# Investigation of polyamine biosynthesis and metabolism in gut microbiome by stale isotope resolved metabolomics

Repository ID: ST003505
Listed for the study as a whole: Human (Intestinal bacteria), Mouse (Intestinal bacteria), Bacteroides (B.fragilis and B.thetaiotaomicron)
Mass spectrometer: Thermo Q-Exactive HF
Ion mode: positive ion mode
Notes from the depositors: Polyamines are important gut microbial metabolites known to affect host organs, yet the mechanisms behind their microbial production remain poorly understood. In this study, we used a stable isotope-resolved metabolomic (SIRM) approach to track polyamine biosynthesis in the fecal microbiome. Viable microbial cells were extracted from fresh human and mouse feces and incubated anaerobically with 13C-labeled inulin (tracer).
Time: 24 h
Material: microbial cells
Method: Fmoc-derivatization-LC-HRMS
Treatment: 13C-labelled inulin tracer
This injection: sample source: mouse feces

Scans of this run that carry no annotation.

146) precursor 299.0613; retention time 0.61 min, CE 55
73.047 43
91.058 100
92.057 5
93.055 10
225.043 15
226.045 9
227.021 7
266.999 36
267.999 51
268.996 64
283.030 38
284.030 37
285.028 49
299.062 24

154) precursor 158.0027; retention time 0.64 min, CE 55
55.935 39
60.987 3
71.930 4
72.938 19
78.998 26
90.948 7
97.008 100
106.992 19
107.951 5
125.002 48
125.961 4
128.951 8
135.945 4
146.962 5

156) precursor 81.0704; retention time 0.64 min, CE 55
53.003 2
53.039 18
54.043 2
55.055 1
56.966 8
65.039 4
66.047 3
79.055 71
81.070 100

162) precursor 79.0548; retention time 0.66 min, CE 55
50.016 1
51.024 4
53.039 31
54.043 1
55.019 1
56.966 6
61.012 1
63.998 5
67.511 1
72.938 1
75.936 2
76.516 1
77.039 5
79.055 100

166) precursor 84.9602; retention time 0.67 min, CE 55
56.966 100
57.071 6
67.055 14
71.953 32
84.960 69

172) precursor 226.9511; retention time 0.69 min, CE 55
90.977 100

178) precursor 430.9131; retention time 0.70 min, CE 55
90.977 100
158.964 5

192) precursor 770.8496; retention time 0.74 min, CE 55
90.977 100
158.964 29
226.951 6

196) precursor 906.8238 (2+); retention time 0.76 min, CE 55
158.964 100
226.951 82
227.954 2
362.925 3

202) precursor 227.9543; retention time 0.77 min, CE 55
90.977 100
91.980 3

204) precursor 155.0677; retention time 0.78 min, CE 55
55.203 85
69.304 100
76.988 92
103.531 81

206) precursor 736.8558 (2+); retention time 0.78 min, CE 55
158.964 100
159.967 2
226.951 61

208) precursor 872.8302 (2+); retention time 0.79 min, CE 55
158.964 94
226.951 100
227.954 3
362.926 4

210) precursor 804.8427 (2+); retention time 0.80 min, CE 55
158.964 100
159.967 2
226.951 82
227.954 3

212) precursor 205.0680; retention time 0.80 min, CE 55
67.099 22
78.008 24
80.114 27
149.023 42
185.962 25
205.069 100

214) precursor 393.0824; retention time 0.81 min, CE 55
77.106 80
93.107 76
115.965 74
266.324 81
376.887 100

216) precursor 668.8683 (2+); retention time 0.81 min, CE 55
158.964 100
159.967 2
226.951 51

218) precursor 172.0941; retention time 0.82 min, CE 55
69.095 10
72.045 12
96.076 12
130.921 13
172.094 100

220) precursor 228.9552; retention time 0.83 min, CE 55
90.977 100
91.980 26
92.981 20
141.102 4

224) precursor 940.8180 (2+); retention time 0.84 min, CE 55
158.964 82
226.951 100
227.954 4
362.926 5

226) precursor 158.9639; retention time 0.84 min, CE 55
50.532 3
52.321 3
62.689 3
63.645 3
64.978 9
90.977 100
139.368 4

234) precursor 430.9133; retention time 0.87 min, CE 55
90.977 100
158.964 4

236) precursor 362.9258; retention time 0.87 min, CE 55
90.977 100

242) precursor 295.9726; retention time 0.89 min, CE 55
73.047 2
90.977 9
91.058 6
159.998 100
161.001 2
225.043 3
266.998 8
283.030 6

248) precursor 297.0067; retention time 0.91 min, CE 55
73.047 6
91.058 15
159.998 100
161.001 4
225.043 6
227.022 2
266.999 18
283.030 15
284.032 2

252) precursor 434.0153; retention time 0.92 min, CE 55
159.998 100
161.002 3

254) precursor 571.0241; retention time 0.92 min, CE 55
159.998 100
161.002 2

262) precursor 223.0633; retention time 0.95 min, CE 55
61.011 3
73.047 36
91.029 3
91.058 61
93.037 4
93.071 5
145.951 3
151.024 4
169.034 7
196.974 5
207.032 6
209.011 100
210.011 7
214.985 5

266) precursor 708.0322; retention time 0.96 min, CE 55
159.998 100
161.002 3

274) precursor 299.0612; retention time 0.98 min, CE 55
73.047 42
91.058 91
93.055 12
159.998 100
161.001 51
162.002 22
225.042 12
266.998 41
267.999 47
268.996 53
283.029 40
284.030 35
285.028 33
299.062 30

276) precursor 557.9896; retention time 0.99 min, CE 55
144.003 40
159.998 100
161.001 2
249.939 2
250.946 32
289.970 8
347.962 4

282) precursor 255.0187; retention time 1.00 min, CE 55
55.019 18
60.987 4
78.998 11
97.008 37
121.007 7
139.018 9
148.018 7
176.013 75
194.024 26
203.024 100
204.027 4
213.008 4
231.019 21
255.019 10

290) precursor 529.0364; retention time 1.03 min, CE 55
159.998 100
161.001 3
273.029 4
295.012 2
392.028 6

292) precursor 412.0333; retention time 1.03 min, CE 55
91.055 4
159.998 100
161.001 2

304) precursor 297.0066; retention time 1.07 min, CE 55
73.047 8
91.058 20
159.998 100
161.001 3
225.042 8
266.999 27
283.030 18

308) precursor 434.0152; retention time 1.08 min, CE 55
159.998 100
161.002 3

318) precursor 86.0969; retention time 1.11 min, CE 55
53.003 8
56.050 5
57.058 24
57.071 4
58.066 7
67.055 11
69.034 2
69.071 87
70.074 2
86.097 100

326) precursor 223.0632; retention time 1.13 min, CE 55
58.066 3
61.011 3
73.047 29
79.055 5
91.058 30
93.070 20
165.054 5
167.055 5
169.034 5
174.010 3
207.032 14
209.011 100
210.012 7
214.986 4

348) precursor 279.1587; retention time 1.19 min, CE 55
57.071 6
65.039 3
70.066 42
121.028 11
149.023 100
150.026 7

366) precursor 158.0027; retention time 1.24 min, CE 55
53.039 3
55.935 23
71.930 3
72.938 11
78.998 24
90.948 5
95.050 3
97.008 100
106.992 18
120.024 3
125.003 46
125.961 3
128.951 5
146.961 3

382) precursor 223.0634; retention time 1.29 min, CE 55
69.893 3
73.047 32
79.055 3
91.058 57
93.070 7
93.100 3
169.034 7
178.002 3
196.975 5
207.032 15
207.971 4
209.011 100
210.012 13
214.985 4

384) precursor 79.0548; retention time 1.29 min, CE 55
50.016 1
51.024 4
53.039 34
54.043 1
55.019 2
61.011 3
63.999 8
72.938 1
77.039 4
79.055 100

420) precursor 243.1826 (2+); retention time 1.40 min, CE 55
57.071 4
58.066 5
62.061 12
67.055 3
81.070 28
84.045 3
84.081 15
86.097 3
95.086 5
102.092 100
103.095 5
123.117 26
124.120 3
128.107 6

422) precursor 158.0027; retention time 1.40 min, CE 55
55.935 22
60.987 2
71.930 2
72.938 11
78.998 25
90.948 4
95.050 3
97.008 100
106.992 19
107.951 3
120.023 4
125.003 45
128.951 4
146.961 3

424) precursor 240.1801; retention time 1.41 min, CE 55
57.071 19
72.071 11
83.086 13
89.060 100

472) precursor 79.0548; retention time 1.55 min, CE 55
50.016 1
51.024 4
53.039 29
54.043 1
55.019 2
61.011 2
62.019 1
63.998 9
72.938 1
77.039 4
79.055 100

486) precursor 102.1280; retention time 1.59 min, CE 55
55.055 8
57.071 6
58.066 8
59.050 13
60.082 8
60.987 9
69.034 8
73.065 64
74.061 13
74.069 9
74.097 17
78.998 19
97.008 100
102.128 76

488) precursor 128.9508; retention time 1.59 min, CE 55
55.055 2
55.935 9
69.071 4
86.097 4
88.113 100
97.008 8
128.951 3

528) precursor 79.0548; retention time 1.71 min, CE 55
50.016 1
51.024 3
53.039 32
54.043 1
55.019 2
61.011 3
62.019 1
63.999 9
77.039 4
79.055 100

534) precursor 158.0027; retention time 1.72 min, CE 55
53.039 2
55.935 22
60.987 3
71.930 2
72.938 11
78.998 25
90.948 4
95.050 3
97.008 100
106.992 18
120.023 3
125.002 44
128.951 4
146.961 3

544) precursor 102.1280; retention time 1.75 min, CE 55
55.055 9
57.071 5
58.066 8
59.050 13
60.082 9
60.987 8
69.034 8
73.065 57
74.061 15
74.069 9
74.097 17
78.998 20
97.008 100
102.128 75

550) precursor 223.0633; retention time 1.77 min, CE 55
73.047 27
75.027 3
91.058 55
93.070 11
108.032 3
117.852 2
121.065 4
169.034 11
190.999 3
196.974 4
207.032 13
209.011 100
210.012 5
214.985 4

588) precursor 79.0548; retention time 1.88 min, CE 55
50.016 1
51.024 5
53.039 35
55.019 1
61.011 2
62.019 1
63.999 10
72.938 1
77.039 4
79.055 100

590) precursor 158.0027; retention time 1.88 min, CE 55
55.935 21
60.987 3
71.930 3
72.938 10
78.998 25
90.948 3
95.049 3
97.008 100
106.992 18
107.951 2
120.024 4
125.003 44
128.951 4
146.962 3

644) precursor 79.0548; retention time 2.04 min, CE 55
50.016 1
51.024 4
53.039 33
54.043 1
55.019 1
61.011 3
63.998 10
72.938 1
77.039 4
79.055 100

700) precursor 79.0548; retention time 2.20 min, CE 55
50.016 1
51.024 4
53.039 34
54.043 1
55.019 1
61.011 3
63.998 11
72.938 1
77.039 5
79.055 100

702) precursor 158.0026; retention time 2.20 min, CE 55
53.039 2
55.935 21
60.987 3
72.938 10
78.998 25
90.948 4
95.050 3
97.008 100
106.992 20
107.951 2
120.024 3
125.003 47
128.950 4
146.961 4

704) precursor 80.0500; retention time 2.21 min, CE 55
50.016 1
51.024 2
53.003 1
53.039 16
54.043 1
55.019 1
61.011 1
63.999 3
65.039 1
66.047 1
77.039 2
80.050 100

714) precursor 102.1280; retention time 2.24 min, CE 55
55.055 8
57.071 6
58.066 7
59.050 14
60.082 8
60.987 10
69.034 6
73.065 59
74.061 16
74.069 8
74.097 17
78.998 23
97.008 100
102.128 82

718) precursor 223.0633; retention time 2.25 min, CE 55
62.990 4
73.047 31
74.883 2
91.058 46
93.070 12
169.034 5
207.031 7
209.011 100
209.170 3
210.012 6
214.984 5

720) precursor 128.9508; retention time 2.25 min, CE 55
55.055 2
55.935 8
69.071 3
86.097 4
88.113 100
97.008 8
128.951 2

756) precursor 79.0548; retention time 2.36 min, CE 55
50.016 1
51.024 4
53.039 33
54.043 1
55.019 1
61.011 3
62.019 1
63.999 10
72.938 1
77.039 4
79.055 100

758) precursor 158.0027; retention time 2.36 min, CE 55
53.039 3
55.935 20
60.987 3
72.938 10
78.998 25
89.940 2
90.948 4
95.050 4
97.008 100
106.992 19
120.024 3
125.003 46
128.951 4
146.961 2

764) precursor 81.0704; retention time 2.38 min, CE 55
53.003 2
53.039 17
54.043 2
55.055 1
65.039 3
66.047 2
79.055 70
81.070 100

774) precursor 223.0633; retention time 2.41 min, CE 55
73.047 32
91.058 53
93.037 3
93.070 21
136.076 3
169.034 14
190.120 3
190.997 4
196.975 5
207.032 13
209.011 100
210.011 6
210.990 3
214.986 7

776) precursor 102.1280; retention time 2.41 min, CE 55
55.055 9
57.071 7
58.066 8
59.050 14
60.082 9
60.987 9
69.034 7
73.065 62
74.061 13
74.069 10
74.097 16
78.998 21
97.008 100
102.128 75

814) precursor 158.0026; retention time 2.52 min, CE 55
55.935 21
60.987 3
72.938 10
78.998 24
89.940 2
90.948 4
95.049 3
97.008 100
99.044 10
106.992 21
120.024 3
125.002 48
128.950 4
146.961 2

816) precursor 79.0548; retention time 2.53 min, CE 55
50.016 1
51.024 4
53.039 34
54.043 1
55.019 2
61.011 3
62.019 1
63.998 11
72.938 1
77.039 4
79.055 100

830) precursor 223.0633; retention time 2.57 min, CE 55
52.067 2
73.047 29
91.058 50
93.070 7
98.863 3
133.052 3
169.034 11
196.976 3
207.030 6
209.011 100
210.012 14
214.985 5

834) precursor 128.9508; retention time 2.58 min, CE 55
55.055 2
55.935 9
69.071 3
86.097 4
88.113 100
97.008 9
128.951 2

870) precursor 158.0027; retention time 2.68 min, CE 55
55.935 18
60.987 2
71.930 2
72.938 9
78.998 22
90.948 4
95.050 3
97.008 100
106.992 19
120.023 4
125.002 48
128.950 4
146.961 3

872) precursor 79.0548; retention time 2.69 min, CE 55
50.016 1
51.024 4
53.039 32
55.019 2
61.011 3
62.019 1
63.998 10
77.039 5
79.055 100

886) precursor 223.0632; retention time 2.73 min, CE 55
67.076 3
73.047 33
79.055 3
91.058 49
93.070 14
99.035 3
169.034 13
196.976 3
207.032 13
209.011 100
210.010 6
214.986 12

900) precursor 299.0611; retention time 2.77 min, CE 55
61.011 5
73.047 46
91.058 100
225.042 16
226.041 6
227.040 21
262.106 5
266.998 44
267.999 57
268.997 53
283.029 29
284.029 38
285.028 48
299.062 18

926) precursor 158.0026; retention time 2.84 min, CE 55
53.039 2
55.935 17
57.071 2
60.987 2
72.938 6
78.998 25
90.948 4
95.049 3
97.008 100
106.992 18
120.024 3
125.003 44
128.951 3
146.961 3

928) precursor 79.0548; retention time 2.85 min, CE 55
50.016 1
51.024 4
53.039 31
54.043 1
55.019 1
61.011 3
63.999 11
72.938 1
77.039 4
79.055 100

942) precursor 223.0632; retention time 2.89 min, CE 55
61.011 3
72.894 3
73.047 37
91.058 53
93.037 4
93.070 13
169.034 11
178.969 3
207.031 4
209.011 100
210.011 18
214.986 12

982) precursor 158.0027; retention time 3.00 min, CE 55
53.039 2
55.935 17
60.987 3
72.938 8
78.998 24
90.948 3
95.049 4
97.008 100
106.992 19
120.024 3
125.002 42
125.961 2
128.950 4
146.961 2

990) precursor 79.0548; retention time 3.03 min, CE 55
50.016 1
51.024 4
53.039 32
54.043 1
55.019 2
61.011 3
62.019 1
63.999 11
77.039 4
79.055 100

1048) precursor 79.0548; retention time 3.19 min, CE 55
50.016 1
51.024 4
53.039 34
54.043 1
55.019 2
61.011 3
62.019 1
63.998 11
72.938 1
77.039 4
79.055 100

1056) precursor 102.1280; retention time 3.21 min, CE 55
55.055 9
57.071 6
58.066 8
59.050 13
60.082 8
60.987 9
69.034 8
73.065 68
74.061 15
74.069 11
74.097 16
78.998 22
97.008 100
102.128 78

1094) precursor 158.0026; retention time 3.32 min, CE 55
53.039 2
55.935 17
60.987 2
72.938 7
78.998 23
90.948 3
95.049 4
97.008 100
106.992 19
120.023 3
125.002 45
128.951 4
146.961 2

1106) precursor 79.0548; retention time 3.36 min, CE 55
50.016 1
51.024 4
53.039 32
55.019 2
61.011 4
62.019 1
63.999 12
77.039 4
79.055 100

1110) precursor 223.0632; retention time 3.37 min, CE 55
73.047 26
79.055 3
91.058 35
93.070 16
149.023 3
158.159 3
165.054 12
169.034 12
190.999 5
207.032 6
209.011 100
210.012 11
214.985 5

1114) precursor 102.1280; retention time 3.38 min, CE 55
55.055 8
57.071 6
58.066 8
59.050 13
60.082 8
60.987 9
69.034 6
73.065 58
74.061 15
74.069 10
74.097 15
78.998 21
97.008 100
102.128 79

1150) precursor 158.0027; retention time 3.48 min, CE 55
53.039 2
55.935 14
60.987 3
72.938 6
78.998 24
87.045 5
90.948 3
95.049 4
97.008 100
106.992 19
120.024 4
125.002 47
128.951 3
146.961 2

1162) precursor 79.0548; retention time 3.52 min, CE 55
50.016 1
51.024 4
53.039 37
55.019 2
61.011 4
62.019 1
63.999 13
77.039 5
79.055 100

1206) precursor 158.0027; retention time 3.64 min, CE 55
53.039 2
55.935 12
60.987 3
72.938 7
78.998 24
90.948 3
95.049 3
97.008 100
106.992 17
120.023 4
125.002 45
128.951 3

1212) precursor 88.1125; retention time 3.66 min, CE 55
61.029 100
69.070 3
70.066 4
72.045 3
88.112 8

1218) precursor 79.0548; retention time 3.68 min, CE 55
50.016 1
51.024 4
53.039 34
55.019 1
61.011 3
62.019 1
63.998 11
72.938 1
77.039 4
79.055 100

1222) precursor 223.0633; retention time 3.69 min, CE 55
73.047 26
79.055 5
91.058 42
93.070 17
119.048 3
139.957 2
169.035 7
207.031 6
209.011 100
210.012 6
214.986 7
